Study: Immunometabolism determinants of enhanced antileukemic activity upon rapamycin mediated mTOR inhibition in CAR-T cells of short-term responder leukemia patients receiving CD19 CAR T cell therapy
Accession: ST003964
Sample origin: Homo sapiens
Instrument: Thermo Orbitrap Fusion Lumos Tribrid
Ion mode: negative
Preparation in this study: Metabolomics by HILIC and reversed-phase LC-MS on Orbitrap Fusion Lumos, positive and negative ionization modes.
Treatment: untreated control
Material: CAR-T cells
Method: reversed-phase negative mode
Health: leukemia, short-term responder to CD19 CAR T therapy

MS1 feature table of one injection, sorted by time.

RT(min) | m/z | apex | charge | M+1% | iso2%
12.03 | 345.038 | 1.6e5 | - | - | -
12.03 | 248.004 | 8.7e4 | - | - | -
12.03 | 503.016 | 7.7e4 | - | - | -
12.04 | 260.004 | 9.9e4 | - | - | -
12.04 | 173.118 | 8.6e4 | - | - | -
12.04 | 145.008 | 7.4e4 | - | - | -
12.05 | 180.990 | 7.5e5 | - | - | -
12.05 | 237.111 | 4.6e5 | - | - | -
12.05 | 216.993 | 2.0e5 | - | - | -
12.05 | 167.108 | 1.2e5 | - | - | -
12.05 | 287.150 | 1.0e5 | - | - | -
12.05 | 167.013 | 9.0e4 | - | - | -
12.05 | 355.176 | 9.0e4 | - | - | -
12.06 | 197.118 | 1.2e5 | - | - | -
12.06 | 151.001 | 1.0e5 | - | - | -
12.06 | 361.032 | 8.8e4 | - | - | -
12.06 | 364.987 | 8.3e4 | - | - | -
12.06 | 349.032 | 8.1e4 | - | - | -
12.06 | 433.245 | 8.0e4 | - | - | -
12.06 | 531.030 | 7.9e4 | - | - | -
12.06 | 160.842 | 7.5e4 | - | - | -
12.06 | 340.987 | 7.4e4 | - | - | -
12.06 | 533.006 | 7.4e4 | - | - | -
12.07 | 176.998 | 5.5e5 | - | - | -
12.07 | 270.171 | 1.6e5 | - | - | -
12.07 | 240.161 | 8.7e4 | - | - | -
12.07 | 430.997 | 8.4e4 | - | - | -
12.07 | 327.181 | 7.9e4 | - | - | -
12.07 | 415.198 | 7.2e4 | - | - | -
12.09 | 367.175 | 7.2e4 | - | - | -
12.10 | 152.997 | 4.2e5 | - | - | -
12.10 | 248.960 | 1.7e5 | - | - | -
12.10 | 339.145 | 8.0e4 | - | - | -
12.10 | 253.108 | 1.4e5 | - | - | -
12.10 | 303.181 | 1.1e5 | - | - | -
12.11 | 325.166 | 8.5e4 | - | - | -
12.11 | 357.155 | 8.1e4 | - | - | -
12.11 | 258.916 | 7.5e4 | - | - | -
12.12 | 159.103 | 2.7e5 | - | - | -
12.13 | 417.213 | 2.0e5 | - | - | -
12.13 | 485.026 | 8.3e4 | - | - | -
12.13 | 511.023 | 8.3e4 | - | - | -
12.14 | 257.176 | 2.5e5 | - | - | -
12.14 | 323.150 | 1.9e5 | - | - | -
12.14 | 185.118 | 1.7e5 | - | - | -
12.14 | 371.207 | 7.8e4 | - | - | -
12.15 | 297.171 | 4.7e5 | 1 | 18 | -
12.15 | 235.020 | 1.8e5 | - | - | -
12.15 | 345.228 | 1.5e5 | - | - | -
12.15 | 171.007 | 1.4e5 | - | - | -
12.15 | 210.983 | 1.4e5 | - | - | -
12.15 | 152.035 | 1.1e5 | - | - | -
12.15 | 447.187 | 1.1e5 | - | - | -
12.15 | 359.171 | 9.6e4 | - | - | -
12.15 | 343.176 | 9.3e4 | - | - | -
12.16 | 357.061 | 2.6e5 | - | - | -
12.16 | 132.991 | 1.6e5 | - | - | -
12.16 | 527.035 | 9.6e4 | - | - | -
12.16 | 287.150 | 7.9e4 | - | - | -
12.16 | 199.019 | 7.3e4 | - | - | -
12.17 | 377.044 | 1.6e5 | - | - | -
12.17 | 151.040 | 1.3e5 | - | - | -
12.17 | 459.224 | 7.9e4 | - | - | -
12.17 | 541.014 | 7.3e4 | - | - | -
12.18 | 273.171 | 2.3e5 | - | - | -
12.18 | 321.134 | 1.4e5 | - | - | -
12.19 | 289.011 | 6.0e5 | - | - | -
12.19 | 271.155 | 3.8e5 | - | - | -
12.19 | 223.098 | 1.7e5 | - | - | -
12.19 | 224.979 | 1.7e5 | - | - | -
12.19 | 129.936 | 1.5e5 | - | - | -
12.19 | 306.983 | 8.7e4 | - | - | -
12.19 | 171.103 | 8.2e4 | - | - | -
12.19 | 167.013 | 8.2e4 | - | - | -
12.19 | 257.103 | 8.1e4 | - | - | -
12.19 | 307.156 | 7.8e4 | - | - | -
12.19 | 326.188 | 7.3e4 | - | - | -
12.20 | 255.026 | 4.1e5 | - | - | -
12.20 | 225.016 | 1.9e5 | - | - | -
12.20 | 331.176 | 1.2e5 | - | - | -
12.20 | 533.006 | 8.8e4 | - | - | -
12.20 | 429.213 | 8.6e4 | - | - | -
12.20 | 515.035 | 8.0e4 | - | - | -
12.21 | 310.164 | 4.6e5 | - | - | -
12.21 | 247.020 | 2.1e5 | - | - | -
12.21 | 264.158 | 1.6e5 | - | - | -
12.21 | 435.187 | 9.9e4 | - | - | -
12.21 | 531.029 | 8.6e4 | - | - | -
12.21 | 127.001 | 8.2e4 | - | - | -
12.21 | 563.016 | 7.9e4 | - | - | -
12.21 | 445.244 | 7.8e4 | - | - | -
12.22 | 250.995 | 5.9e5 | - | - | -
12.22 | 164.997 | 3.3e5 | - | - | -
12.22 | 293.139 | 1.0e5 | - | - | -
12.22 | 477.234 | 9.0e4 | - | - | -
12.23 | 205.009 | 5.5e5 | - | - | -
12.23 | 303.027 | 3.4e5 | - | - | -
12.23 | 128.997 | 2.1e5 | - | - | -
12.23 | 329.233 | 1.9e5 | - | - | -
12.23 | 357.192 | 1.5e5 | - | - | -
12.23 | 239.129 | 1.2e5 | - | - | -
12.23 | 551.016 | 9.5e4 | - | - | -
12.23 | 375.202 | 8.9e4 | - | - | -
12.24 | 181.008 | 9.4e4 | - | - | -
12.25 | 583.023 | 7.2e4 | - | - | -
12.26 | 196.984 | 9.7e4 | - | - | -
12.26 | 339.145 | 8.7e4 | - | - | -
12.27 | 225.150 | 3.5e5 | - | - | -
12.27 | 303.218 | 1.3e5 | - | - | -
12.27 | 261.057 | 5.4e5 | - | - | -
12.27 | 195.007 | 1.9e5 | - | - | -
12.27 | 215.013 | 1.4e5 | - | - | -
12.27 | 339.181 | 1.3e5 | - | - | -
12.27 | 389.182 | 1.3e5 | - | - | -
12.27 | 463.219 | 1.3e5 | - | - | -
12.27 | 519.010 | 7.9e4 | - | - | -
12.28 | 209.082 | 4.3e5 | - | - | -
12.28 | 193.100 | 2.1e5 | - | - | -
12.28 | 277.030 | 1.2e5 | - | - | -
12.28 | 415.041 | 9.7e4 | - | - | -
12.29 | 227.129 | 3.0e5 | - | - | -
12.29 | 241.145 | 2.8e5 | - | - | -
12.29 | 345.228 | 8.7e4 | - | - | -
12.29 | 279.126 | 8.6e4 | - | - | -
12.30 | 145.008 | 2.0e5 | - | - | -
12.30 | 274.020 | 8.6e4 | - | - | -
12.31 | 190.994 | 3.6e5 | - | - | -
12.31 | 173.118 | 2.8e5 | - | - | -
12.31 | 194.924 | 1.0e5 | - | - | -
12.31 | 229.108 | 8.7e4 | - | - | -
12.32 | 209.004 | 4.8e5 | - | - | -
12.32 | 211.098 | 1.6e5 | - | - | -
12.33 | 373.187 | 1.7e5 | - | - | -
12.33 | 565.013 | 8.8e4 | - | - | -
12.34 | 503.016 | 9.4e4 | - | - | -
12.35 | 181.087 | 1.3e5 | - | - | -
12.35 | 137.002 | 1.0e5 | - | - | -
12.35 | 490.997 | 9.0e4 | - | - | -
12.36 | 376.987 | 1.2e5 | - | - | -
12.36 | 285.036 | 1.1e5 | - | - | -
12.36 | 419.193 | 1.0e5 | - | - | -
12.36 | 465.234 | 9.3e4 | - | - | -
12.36 | 388.988 | 9.0e4 | - | - | -
12.36 | 489.000 | 8.7e4 | - | - | -
12.37 | 244.985 | 5.9e5 | - | - | -
12.37 | 431.229 | 3.0e5 | - | - | -
12.37 | 398.990 | 1.0e5 | - | - | -
12.37 | 300.190 | 9.9e4 | - | - | -
12.38 | 509.259 | 1.1e5 | - | - | -
12.38 | 502.997 | 8.1e4 | - | - | -
12.39 | 170.988 | 5.9e5 | - | - | -
12.39 | 269.042 | 1.7e5 | - | - | -
12.39 | 269.139 | 1.4e5 | - | - | -
12.39 | 373.032 | 1.1e5 | - | - | -
12.40 | 321.017 | 7.3e5 | - | - | -
12.40 | 185.003 | 3.4e5 | - | - | -
12.40 | 447.224 | 1.7e5 | - | - | -
12.40 | 301.166 | 1.0e5 | - | - | -
12.40 | 283.020 | 3.2e5 | - | - | -
12.40 | 168.990 | 2.0e5 | - | - | -
12.40 | 255.124 | 1.0e5 | - | - | -
12.41 | 287.032 | 4.7e5 | - | - | -
12.41 | 248.998 | 4.4e5 | - | - | -
12.41 | 166.051 | 1.5e5 | - | - | -
12.41 | 461.239 | 1.1e5 | - | - | -
12.41 | 260.004 | 8.4e4 | - | - | -
12.42 | 174.999 | 4.8e5 | - | - | -
12.42 | 255.160 | 1.9e5 | - | - | -
12.42 | 297.037 | 1.5e5 | - | - | -
12.42 | 577.032 | 1.2e5 | - | - | -
12.42 | 565.032 | 1.1e5 | - | - | -
12.42 | 477.234 | 1.0e5 | - | - | -
12.42 | 279.126 | 1.0e5 | - | - | -
12.43 | 253.010 | 3.8e5 | - | - | -
12.43 | 154.993 | 3.4e5 | - | - | -
12.43 | 387.202 | 1.2e5 | - | - | -
12.43 | 127.001 | 1.1e5 | - | - | -
12.43 | 415.041 | 1.0e5 | - | - | -
12.43 | 211.134 | 8.6e4 | - | - | -
12.44 | 254.176 | 4.4e5 | - | - | -
12.44 | 251.127 | 2.7e5 | - | - | -
12.44 | 415.234 | 1.7e5 | - | - | -
12.45 | 208.061 | 2.6e5 | - | - | -
12.45 | 173.926 | 1.8e5 | - | - | -
12.45 | 371.207 | 1.1e5 | - | - | -
12.45 | 317.197 | 1.1e5 | - | - | -
12.46 | 233.004 | 3.0e5 | - | - | -
12.46 | 553.033 | 1.2e5 | - | - | -
12.46 | 283.110 | 1.1e5 | - | - | -
12.46 | 583.023 | 1.0e5 | - | - | -
12.47 | 255.006 | 6.6e5 | - | - | -
12.47 | 393.153 | 1.9e5 | - | - | -
12.47 | 257.176 | 1.6e5 | - | - | -
12.47 | 521.260 | 1.3e5 | - | - | -
12.47 | 561.020 | 1.3e5 | - | - | -
12.47 | 327.181 | 1.1e5 | - | - | -
12.47 | 529.013 | 1.1e5 | - | - | -
12.47 | 269.176 | 1.1e5 | - | - | -
12.47 | 581.026 | 1.1e5 | - | - | -
12.47 | 525.019 | 1.1e5 | - | - | -
